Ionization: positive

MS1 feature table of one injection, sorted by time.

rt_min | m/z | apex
2.34 | 341.014 | 4.2e3
2.34 | 302.081 | 3.9e3
2.34 | 622.075 | 3.6e3
2.34 | 622.324 | 4.4e3
2.35 | 279.092 | 8.3e3
2.35 | 177.955 | 5.8e3
2.35 | 472.458 | 5.4e3
2.35 | 480.240 | 3.4e3
2.36 | 708.359 | 1.9e4
2.36 | 566.889 | 1.4e4
2.36 | 708.106 | 1.3e4
2.36 | 567.090 | 1.2e4
2.36 | 590.311 | 1.1e4
2.36 | 590.062 | 9.6e3
2.36 | 567.288 | 6.4e3
2.36 | 574.474 | 5.9e3
2.36 | 640.090 | 5.8e3
2.36 | 472.450 | 5.1e3
2.36 | 717.843 | 5.0e3
2.36 | 472.253 | 4.6e3
2.36 | 472.650 | 4.1e3
2.36 | 422.147 | 3.5e3
2.36 | 301.073 | 3.1e3
2.36 | 574.879 | 3.1e3
2.36 | 512.069 | 3.0e3
2.37 | 566.690 | 1.1e4
2.37 | 574.276 | 4.6e3
2.37 | 639.832 | 4.6e3
2.37 | 512.479 | 3.8e3
2.37 | 717.590 | 3.2e3
2.37 | 512.275 | 5.9e3
2.37 | 378.641 | 5.0e3
2.37 | 126.994 | 4.8e3
2.38 | 297.169 | 7.6e3
2.38 | 383.128 | 7.5e3
2.38 | 441.330 | 6.3e3
2.38 | 335.853 | 4.2e3
2.38 | 607.623 | 3.4e3
2.38 | 313.186 | 3.3e3
2.38 | 255.010 | 3.1e3
2.38 | 577.259 | 7.3e3
2.38 | 169.045 | 4.4e3
2.38 | 376.174 | 3.8e3
2.39 | 350.595 | 3.4e3
2.39 | 281.110 | 1.1e4
2.39 | 682.037 | 3.4e3
2.40 | 218.974 | 4.9e3
2.40 | 245.096 | 3.3e3
2.40 | 111.010 | 3.1e3
2.40 | 437.261 | 1.6e4
2.40 | 692.048 | 5.0e3
2.40 | 459.244 | 3.6e3
2.41 | 177.951 | 6.5e3
2.41 | 346.221 | 5.1e3
2.41 | 195.961 | 3.2e3
2.41 | 448.749 | 3.2e3
2.41 | 279.089 | 7.0e3
2.41 | 236.999 | 4.4e3
2.42 | 273.955 | 7.3e3
2.42 | 329.693 | 6.2e3
2.42 | 231.904 | 5.1e3
2.42 | 132.101 | 3.3e3
2.42 | 676.334 | 9.7e3
2.42 | 442.558 | 7.8e3
2.42 | 676.084 | 6.8e3
2.42 | 390.185 | 3.3e3
2.43 | 457.223 | 8.9e3
2.43 | 558.294 | 6.1e3
2.43 | 378.633 | 4.9e3
2.43 | 718.301 | 4.3e3
2.43 | 608.062 | 3.7e3
2.43 | 685.823 | 3.2e3
2.43 | 558.283 | 6.6e3
2.43 | 160.076 | 5.2e3
2.43 | 558.034 | 4.9e3
2.43 | 464.905 | 3.9e3
2.43 | 90.526 | 3.1e3
2.44 | 283.175 | 1.8e4
2.44 | 321.130 | 3.8e3
2.44 | 654.307 | 3.7e3
2.44 | 300.201 | 3.2e3
2.44 | 282.903 | 3.1e3
2.44 | 375.222 | 3.1e3
2.44 | 686.314 | 1.5e4
2.44 | 362.636 | 1.0e4
2.44 | 381.607 | 3.5e3
2.45 | 155.155 | 1.5e4
2.45 | 147.037 | 3.5e3
2.45 | 504.933 | 3.4e3
2.45 | 406.554 | 5.5e3
2.46 | 301.119 | 5.6e3
2.46 | 147.035 | 4.1e3
2.46 | 501.748 | 4.7e3
2.46 | 458.544 | 4.2e3
2.46 | 458.886 | 4.1e3
2.46 | 434.876 | 4.0e3
2.47 | 89.507 | 3.6e3
2.47 | 195.960 | 3.1e3
2.48 | 255.945 | 1.2e4
2.48 | 437.730 | 6.8e3
2.48 | 454.729 | 5.1e3
2.48 | 236.995 | 4.1e3
2.49 | 272.936 | 7.1e3
2.49 | 424.898 | 4.6e3
2.49 | 477.561 | 4.0e3
2.49 | 384.772 | 6.2e3
2.49 | 494.627 | 4.1e3
2.50 | 174.022 | 1.1e4
2.50 | 507.592 | 6.5e3
2.50 | 399.920 | 5.8e3
2.50 | 515.585 | 5.4e3
2.50 | 400.171 | 5.0e3
2.50 | 527.562 | 3.7e3
2.50 | 779.852 | 1.3e4
2.50 | 771.868 | 9.1e3
2.50 | 514.918 | 8.5e3
2.50 | 533.223 | 6.2e3
2.51 | 257.975 | 5.7e3
2.51 | 471.278 | 3.4e3
2.52 | 316.052 | 2.4e4
2.52 | 188.919 | 1.3e4
2.52 | 429.255 | 1.3e4
2.52 | 318.876 | 1.2e4
2.52 | 100.111 | 9.6e3
2.52 | 120.079 | 7.9e3
2.52 | 299.041 | 5.1e3
2.52 | 216.949 | 3.3e3
2.52 | 132.902 | 3.2e3
2.52 | 229.142 | 3.1e3
2.52 | 585.372 | 9.6e3
2.52 | 380.218 | 7.5e3
2.52 | 391.720 | 4.3e3
2.52 | 597.305 | 3.8e3
2.52 | 293.190 | 3.7e3
2.53 | 402.163 | 4.0e3
2.53 | 523.233 | 2.2e4
2.53 | 765.369 | 2.1e4
2.53 | 392.675 | 2.0e4
2.53 | 218.151 | 6.5e3
2.53 | 535.880 | 4.8e3
2.53 | 518.243 | 4.7e3
2.53 | 784.844 | 3.4e3
2.53 | 400.130 | 3.3e3
2.53 | 402.416 | 3.2e3
2.54 | 594.803 | 6.7e3
2.54 | 295.128 | 6.4e3
2.54 | 409.522 | 3.6e3
2.54 | 365.511 | 4.3e3
2.54 | 195.086 | 3.7e3
2.55 | 528.786 | 9.4e3
2.55 | 560.254 | 8.8e3
2.55 | 820.899 | 7.1e3
2.55 | 588.775 | 5.7e3
2.55 | 588.525 | 5.1e3
2.55 | 301.696 | 4.8e3
2.55 | 130.159 | 4.3e3
2.55 | 839.881 | 3.4e3
2.55 | 478.778 | 3.2e3
2.56 | 344.227 | 1.8e4
2.56 | 215.092 | 5.1e3
2.56 | 365.157 | 4.5e3
2.57 | 519.248 | 1.2e4
2.57 | 378.155 | 1.1e4
2.57 | 481.223 | 5.5e3
2.57 | 126.992 | 4.9e3
2.57 | 359.153 | 4.0e3
2.57 | 463.907 | 2.2e4
2.57 | 378.160 | 1.1e4
2.57 | 139.017 | 9.5e3
2.57 | 544.688 | 5.1e3
2.57 | 566.731 | 4.7e3
2.57 | 379.244 | 4.0e3
2.58 | 491.751 | 1.4e4
2.58 | 372.219 | 7.3e3
2.58 | 695.360 | 6.0e3
2.58 | 476.558 | 4.7e3
2.58 | 340.824 | 4.5e3
2.58 | 544.893 | 4.2e3
2.58 | 544.484 | 3.6e3
2.58 | 358.200 | 1.6e4
2.58 | 425.896 | 6.7e3
2.58 | 273.955 | 6.7e3
2.59 | 471.595 | 7.5e3
2.59 | 257.975 | 5.4e3
2.59 | 236.999 | 4.5e3
2.59 | 472.278 | 3.7e3
2.59 | 583.277 | 5.6e3
2.60 | 475.206 | 7.6e3
2.60 | 344.203 | 4.3e3
2.60 | 236.070 | 4.1e3
2.60 | 828.086 | 1.4e4
2.60 | 828.255 | 1.4e4
2.60 | 710.373 | 8.4e3
2.60 | 709.655 | 6.4e3
2.60 | 710.507 | 5.9e3
2.60 | 317.476 | 5.4e3
2.60 | 612.307 | 3.7e3
2.61 | 710.078 | 2.2e4
2.61 | 709.937 | 1.9e4
2.61 | 710.221 | 1.5e4
